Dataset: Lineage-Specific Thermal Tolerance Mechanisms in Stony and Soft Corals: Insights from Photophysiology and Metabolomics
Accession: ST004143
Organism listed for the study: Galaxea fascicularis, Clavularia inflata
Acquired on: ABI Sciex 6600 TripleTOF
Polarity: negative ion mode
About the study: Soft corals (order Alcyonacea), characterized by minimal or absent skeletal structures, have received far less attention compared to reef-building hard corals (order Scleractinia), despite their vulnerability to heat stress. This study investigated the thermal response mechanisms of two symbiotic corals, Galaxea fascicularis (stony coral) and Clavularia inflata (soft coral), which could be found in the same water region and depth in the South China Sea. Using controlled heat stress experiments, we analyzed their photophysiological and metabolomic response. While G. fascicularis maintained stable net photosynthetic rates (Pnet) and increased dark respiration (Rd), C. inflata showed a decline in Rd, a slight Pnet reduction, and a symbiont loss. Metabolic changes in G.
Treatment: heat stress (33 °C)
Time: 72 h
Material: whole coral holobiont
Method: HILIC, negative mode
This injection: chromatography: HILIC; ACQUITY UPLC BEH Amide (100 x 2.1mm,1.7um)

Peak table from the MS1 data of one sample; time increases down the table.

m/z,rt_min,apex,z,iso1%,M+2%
1081.536,2.48,2.6e3,-,-,-
389.202,2.48,2.5e3,-,-,-
1077.509,2.48,2.2e3,1,81,-
224.032,2.48,2.1e3,-,-,-
629.217,2.48,2.1e3,-,-,-
493.421,2.48,1.8e3,-,-,-
835.584,2.49,1.1e4,1,35,-
537.484,2.49,4.9e3,1,31,-
712.567,2.49,4.8e3,-,-,-
674.507,2.49,3.9e3,-,-,-
740.600,2.49,3.4e3,1,48,-
820.549,2.49,2.7e3,-,-,-
848.597,2.49,2.6e3,-,-,-
908.616,2.49,2.5e3,-,-,-
513.269,2.49,2.1e3,-,-,-
1056.511,2.49,2.0e3,-,-,-
954.500,2.49,2.0e3,-,-,-
329.234,2.49,1.7e3,-,-,-
535.299,2.51,2.7e4,1,21,-
1089.447,2.51,5.7e3,-,-,-
230.139,2.51,5.2e3,-,-,-
896.608,2.51,3.3e3,-,-,-
884.575,2.51,3.1e3,-,-,-
798.535,2.51,2.5e3,-,-,-
641.214,2.51,2.0e3,-,-,-
479.406,2.51,2.0e3,-,-,-
1087.444,2.51,1.9e3,-,-,-
325.200,2.52,1.3e4,-,-,-
1049.474,2.52,4.2e3,-,-,-
560.312,2.52,3.7e3,-,-,-
670.520,2.52,3.4e3,-,-,-
646.476,2.52,3.0e3,-,-,-
913.586,2.52,1.9e3,-,-,-
559.297,2.53,1.2e4,-,-,-
509.454,2.53,9.8e3,1,32,-
467.406,2.53,7.0e3,-,-,-
788.533,2.53,4.5e3,1,34,-
681.345,2.53,4.1e3,-,-,-
655.331,2.53,3.8e3,-,-,-
609.240,2.53,3.5e3,-,-,-
688.523,2.53,3.4e3,-,-,-
494.176,2.53,3.3e3,-,-,-
724.505,2.53,3.0e3,-,-,-
393.224,2.53,2.2e3,-,-,-
674.343,2.53,2.2e3,-,-,-
1082.533,2.53,1.7e3,-,-,-
1051.485,2.54,2.0e4,1,50,78
990.357,2.54,1.8e4,1,20,23
935.565,2.54,1.3e4,1,39,19
361.175,2.54,1.1e4,-,-,-
664.451,2.54,6.4e3,-,-,-
1105.427,2.54,4.8e3,1,42,29
1083.547,2.54,4.7e3,-,-,-
988.350,2.54,4.7e3,1,50,-
1067.455,2.54,4.5e3,1,63,69
1103.423,2.54,4.0e3,-,-,-
788.540,2.54,3.4e3,1,45,-
577.254,2.54,2.8e3,-,-,-
1087.463,2.54,2.6e3,-,-,-
726.503,2.54,2.2e3,-,-,-
1088.445,2.54,1.9e3,-,-,-
1085.430,2.54,1.7e3,-,-,-
339.118,2.55,4.7e3,-,-,-
397.256,2.55,3.1e3,-,-,-
343.036,2.55,2.9e3,-,-,-
758.492,2.56,1.7e4,1,35,-
734.202,2.56,3.6e3,-,-,-
481.423,2.56,3.2e3,-,-,-
464.163,2.56,2.8e3,-,-,-
684.537,2.56,2.3e3,-,-,-
1023.451,2.56,2.2e3,-,-,-
929.522,2.57,2.0e4,1,58,-
964.424,2.57,1.7e4,-,-,-
521.284,2.57,1.5e4,1,32,-
211.107,2.57,1.3e4,-,-,-
977.550,2.57,6.0e3,-,-,-
1061.438,2.57,4.2e3,1,86,-
898.583,2.57,4.1e3,-,-,-
1102.568,2.57,4.0e3,-,-,-
966.417,2.57,3.2e3,-,-,-
387.083,2.57,3.0e3,-,-,-
136.051,2.57,2.5e3,-,-,-
698.464,2.57,2.2e3,-,-,-
1066.456,2.57,2.2e3,-,-,-
611.240,2.57,2.0e3,-,-,-
696.470,2.57,1.8e3,-,-,-
613.236,2.58,2.1e4,1,25,39
1025.470,2.58,2.0e4,1,58,87
677.120,2.58,1.4e4,1,54,100
636.420,2.58,1.1e4,-,-,-
907.536,2.58,1.0e4,1,45,-
1063.433,2.58,7.4e3,-,-,-
553.515,2.58,7.1e3,1,27,-
1057.529,2.58,4.8e3,1,54,-
963.499,2.58,3.8e3,-,-,-
953.497,2.58,3.1e3,-,-,-
1043.442,2.58,2.9e3,-,-,-
702.162,2.58,2.2e3,-,-,-
107.036,2.59,3.2e4,1,5,-
730.462,2.59,2.0e4,1,44,-
909.551,2.59,1.8e4,1,44,27
170.023,2.59,1.8e4,-,-,-
770.184,2.59,1.0e4,1,67,68
133.628,2.59,6.6e3,-,-,-
575.241,2.59,6.5e3,-,-,-
172.020,2.59,6.1e3,-,-,-
665.180,2.59,5.7e3,-,-,-
1079.411,2.59,4.9e3,-,-,-
509.283,2.59,4.7e3,-,-,-
1077.405,2.59,3.6e3,-,-,-
1041.441,2.59,3.2e3,-,-,-
666.467,2.59,3.1e3,-,-,-
716.454,2.59,2.5e3,-,-,-
554.339,2.59,1.9e3,-,-,-
651.199,2.60,1.9e4,1,35,31
243.061,2.60,1.8e4,-,-,-
553.264,2.60,1.7e4,1,27,-
650.201,2.60,1.1e4,-,-,-
367.210,2.60,7.5e3,-,-,-
1005.501,2.60,5.7e3,-,-,-
92.025,2.60,4.4e3,-,-,-
761.508,2.60,3.8e3,-,-,-
703.163,2.60,3.4e3,-,-,-
939.482,2.61,3.1e4,1,62,-
483.268,2.61,3.1e4,1,18,-
733.174,2.61,2.7e4,-,-,-
873.331,2.61,1.2e4,1,46,31
229.064,2.61,6.9e3,-,-,-
905.515,2.61,5.5e3,1,75,-
731.159,2.61,4.2e3,-,-,-
300.038,2.61,3.6e3,-,-,-
638.435,2.61,3.4e3,-,-,-
804.254,2.61,3.3e3,-,-,-
563.188,2.61,2.8e3,-,-,-
271.998,2.61,2.6e3,-,-,-
577.227,2.61,2.3e3,-,-,-
688.144,2.61,2.0e3,-,-,-
134.865,2.61,1.8e3,-,-,-
733.178,2.62,2.9e4,1,70,36
641.109,2.62,2.9e4,-,-,-
701.112,2.62,2.5e4,1,51,89
642.110,2.62,2.5e4,-,-,-
531.163,2.62,2.4e4,1,51,-
1091.450,2.62,1.7e4,-,-,-
608.679,2.62,1.6e4,2,99,-
1089.442,2.62,1.3e4,1,77,-
873.337,2.62,1.0e4,1,53,36
660.152,2.62,9.7e3,1,55,30
658.140,2.62,8.6e3,-,-,-
1032.165,2.62,6.3e3,-,-,-
623.174,2.62,5.8e3,-,-,-
675.138,2.62,4.9e3,-,-,-
717.089,2.62,4.0e3,-,-,-
802.250,2.62,3.1e3,-,-,-
452.095,2.62,3.1e3,-,-,-
719.088,2.62,2.9e3,-,-,-
848.238,2.62,2.8e3,1,76,-
915.488,2.62,2.1e3,-,-,-
659.511,2.62,1.7e3,-,-,-
132.867,2.62,1.7e3,-,-,-
917.498,2.63,1.2e4,1,66,-
991.516,2.63,1.1e4,1,55,-
577.180,2.63,4.3e3,-,-,-
627.281,2.64,1.1e4,1,54,-
337.121,2.65,1.9e4,1,15,-
895.512,2.65,1.1e4,1,43,-
1023.503,2.65,5.4e3,1,56,-
217.027,2.65,5.2e3,-,-,-
893.494,2.65,3.7e3,1,45,-
648.457,2.66,2.1e4,1,35,-
1025.515,2.66,1.6e4,1,54,51
373.068,2.66,1.5e4,-,-,-
981.495,2.66,6.6e3,1,48,-
621.174,2.66,5.3e3,-,-,-
377.266,2.66,3.1e3,-,-,-
450.150,2.66,2.5e3,-,-,-
891.482,2.66,2.3e3,-,-,-
325.101,2.66,2.3e3,-,-,-
615.223,2.66,1.8e3,-,-,-
516.318,2.67,1.0e4,1,28,-
871.514,2.67,9.9e3,1,49,40
997.519,2.67,5.6e3,-,-,-
269.113,2.67,3.1e3,-,-,-
869.497,2.67,2.8e3,-,-,-
393.201,2.68,1.8e4,1,20,-
134.893,2.68,1.5e4,-,-,-
558.327,2.68,6.6e3,-,-,-
601.264,2.68,6.0e3,-,-,-
998.506,2.68,3.0e3,-,-,-
223.071,2.68,2.8e3,-,-,-
314.904,2.68,2.5e3,-,-,-
213.016,2.68,2.3e3,-,-,-
800.533,2.68,2.3e3,-,-,-
742.460,2.68,1.9e3,-,-,-
359.011,2.68,1.8e3,-,-,-
1003.515,2.68,1.8e3,-,-,-
581.294,2.69,4.6e3,-,-,-
354.985,2.69,2.9e3,-,-,-
397.122,2.69,2.1e3,-,-,-
464.984,2.69,1.7e3,-,-,-
